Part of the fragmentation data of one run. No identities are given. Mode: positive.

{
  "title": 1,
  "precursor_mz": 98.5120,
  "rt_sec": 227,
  "x": [87.005, 96.008, 98.512],
  "intensity": [9, 16, 100]
}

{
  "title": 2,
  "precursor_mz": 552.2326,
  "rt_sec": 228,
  "x": [117.073, 121.105, 137.044, 181.977, 187.151, 199.986, 217.976, 231.178, 325.260, 335.249, 339.113, 345.150, 362.128, 378.183, 408.172, 412.243, 432.320, 441.105, 462.254, 506.229, 515.745, 516.214, 517.217, 518.206, 519.495, 522.235, 524.235, 526.989, 534.218, 535.166, 535.286, 536.225, 537.219, 543.226, 549.282, 552.231],
  "intensity": [1, 1, 1, 2, 1, 2, 1, 1, 1, 1, 1, 2, 1, 1, 1, 2, 1, 2, 1, 2, 1, 4, 3, 1, 2, 1, 3, 2, 13, 1, 1, 2, 1, 2, 1, 100]
}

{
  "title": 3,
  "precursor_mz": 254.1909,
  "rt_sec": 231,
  "x": [168.079, 170.932, 197.130, 206.104, 210.132, 211.131, 213.112, 214.072, 216.053, 224.094, 224.146, 225.144, 254.189],
  "intensity": [8, 2, 4, 4, 5, 5, 6, 9, 5, 3, 11, 4, 100]
}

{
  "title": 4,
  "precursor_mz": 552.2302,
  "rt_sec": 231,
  "x": [93.071, 106.962, 135.002, 159.116, 167.025, 235.058, 321.031, 368.197, 370.113, 395.463, 398.244, 409.233, 422.101, 427.251, 428.263, 433.467, 441.185, 443.202, 447.708, 450.254, 460.112, 473.323, 478.683, 479.807, 488.207, 488.418, 500.235, 524.247, 526.993, 527.499, 528.999, 534.216, 535.223, 538.499, 544.216, 552.232],
  "intensity": [4, 3, 4, 3, 3, 4, 3, 5, 3, 3, 3, 8, 3, 11, 3, 4, 3, 5, 4, 3, 3, 3, 3, 4, 3, 5, 5, 14, 6, 3, 4, 7, 3, 3, 4, 100]
}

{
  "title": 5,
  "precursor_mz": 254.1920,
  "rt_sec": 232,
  "x": [93.068, 110.106, 131.003, 183.967, 201.923, 224.139, 225.148, 231.916, 237.191, 242.134, 254.194],
  "intensity": [7, 7, 9, 8, 8, 7, 6, 7, 6, 5, 100]
}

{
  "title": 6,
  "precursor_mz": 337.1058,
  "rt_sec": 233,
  "x": [133.066, 150.017, 154.929, 157.046, 178.952, 193.019, 193.046, 211.015, 219.066, 244.906, 255.092, 267.014, 286.099, 292.990, 297.095, 310.911, 313.195, 316.931, 317.111, 318.128, 331.217, 337.105],
  "intensity": [8, 4, 4, 6, 4, 7, 4, 4, 6, 6, 6, 3, 5, 6, 7, 5, 4, 4, 5, 8, 6, 100]
}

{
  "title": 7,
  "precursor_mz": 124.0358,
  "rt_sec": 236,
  "x": [84.961, 113.964],
  "intensity": [100, 71]
}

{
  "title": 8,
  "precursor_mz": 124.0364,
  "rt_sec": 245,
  "x": [88.021, 102.969, 117.959, 124.038],
  "intensity": [36, 20, 27, 100]
}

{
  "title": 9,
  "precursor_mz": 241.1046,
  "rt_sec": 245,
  "x": [147.081, 149.013, 172.001, 178.999, 181.014, 183.948, 193.037, 205.084, 217.004, 223.062, 241.106],
  "intensity": [6, 7, 6, 8, 13, 9, 6, 8, 12, 9, 100]
}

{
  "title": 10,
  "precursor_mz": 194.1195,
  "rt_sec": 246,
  "x": [130.004, 133.089, 135.048, 166.020, 167.023, 188.025, 188.965, 194.118],
  "intensity": [10, 8, 13, 12, 12, 5, 9, 100]
}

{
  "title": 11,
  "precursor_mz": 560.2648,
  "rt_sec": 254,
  "x": [148.000, 169.105, 226.017, 241.195, 252.031, 261.107, 264.000, 295.241, 335.234, 337.250, 405.039, 406.250, 425.140, 438.229, 451.484, 459.165, 462.280, 500.224, 506.230, 516.173, 516.228, 518.226, 521.858, 522.227, 524.246, 525.245, 536.225, 539.245, 540.247, 542.253, 554.254, 555.259, 557.250, 557.756, 558.240, 560.261],
  "intensity": [6, 3, 5, 3, 3, 4, 3, 6, 3, 4, 6, 3, 3, 4, 3, 5, 6, 7, 4, 3, 4, 4, 4, 9, 25, 8, 5, 7, 4, 17, 13, 4, 16, 7, 17, 100]
}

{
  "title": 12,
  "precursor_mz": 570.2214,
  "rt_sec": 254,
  "x": [123.079, 149.007, 182.120, 253.981, 290.999, 325.218, 375.286, 384.203, 420.089, 424.725, 442.488, 479.845, 480.280, 480.558, 487.947, 488.398, 500.057, 503.946, 516.131, 516.184, 516.243, 526.515, 532.305, 534.200, 535.201, 546.450, 551.019, 551.204, 552.207, 553.212, 554.250, 561.968, 567.277, 568.232, 568.336, 570.219],
  "intensity": [10, 8, 8, 10, 10, 9, 8, 9, 8, 12, 11, 11, 9, 10, 12, 10, 9, 9, 18, 49, 13, 24, 15, 27, 15, 10, 8, 9, 8, 12, 20, 9, 8, 10, 30, 100]
}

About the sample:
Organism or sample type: Mus musculus
MS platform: maXis
Study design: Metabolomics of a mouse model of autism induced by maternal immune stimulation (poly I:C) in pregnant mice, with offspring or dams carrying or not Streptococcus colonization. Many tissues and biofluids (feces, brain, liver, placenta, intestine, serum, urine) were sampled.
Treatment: poly I:C, no Streptococcus
Material: fetal intestine
Title: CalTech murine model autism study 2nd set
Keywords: mouse, autism, fecal, brain, placenta, intestine
